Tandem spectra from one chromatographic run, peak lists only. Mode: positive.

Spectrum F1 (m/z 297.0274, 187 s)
m/z	Int.
120.0816	0.041
193.0743	0.063
194.0804	0.119
217.0687	0.089
226.0715	0.083
297.0262	1.000

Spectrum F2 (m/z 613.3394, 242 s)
m/z	Int.
288.2501	0.021
613.3383	1.000

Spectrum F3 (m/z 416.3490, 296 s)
m/z	Int.
98.0996	0.045
416.3487	1.000

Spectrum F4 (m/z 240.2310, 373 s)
m/z	Int.
95.0855	0.060
109.0999	0.058
114.9550	0.047
123.1181	0.043
130.9988	0.050
183.1729	0.162
240.2277	1.000

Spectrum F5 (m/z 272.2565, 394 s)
m/z	Int.
104.0711	0.231
272.2559	1.000

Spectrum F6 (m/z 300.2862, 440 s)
m/z	Int.
104.0724	0.116
159.1183	0.042
300.2853	1.000

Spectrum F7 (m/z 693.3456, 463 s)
m/z	Int.
593.4130	0.072
693.3428	1.000

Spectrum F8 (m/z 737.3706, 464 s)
m/z	Int.
637.4334	0.059
638.4423	0.048
737.3718	1.000

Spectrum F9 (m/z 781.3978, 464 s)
m/z	Int.
133.0840	0.105
177.1086	0.051
679.4583	0.083
680.4512	0.055
681.4627	0.065
682.4626	0.059
781.3970	1.000

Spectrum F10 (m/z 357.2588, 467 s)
m/z	Int.
102.0558	0.027
107.0721	0.034
130.0504	0.057
148.0583	0.122
255.2323	0.033
282.2758	0.035
283.2758	0.023
357.2589	1.000

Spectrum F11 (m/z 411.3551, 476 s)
m/z	Int.
124.0743	0.282
125.0598	0.250
126.0624	0.085
152.0691	0.360
153.0531	0.880
154.0558	0.072
169.0960	0.096
170.0791	1.000
171.0814	0.090
187.1054	0.130
282.2004	0.054
299.2274	0.084
371.1595	0.057

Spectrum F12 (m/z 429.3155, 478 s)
m/z	Int.
308.2588	0.038
322.3057	0.068
323.3104	0.276
324.3134	0.086
429.3151	1.000

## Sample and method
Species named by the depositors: Homo sapiens
MS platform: maXis
Preparation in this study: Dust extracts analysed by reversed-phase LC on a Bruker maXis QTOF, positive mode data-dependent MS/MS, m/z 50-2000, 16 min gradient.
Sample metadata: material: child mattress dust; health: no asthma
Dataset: Mattress Dust
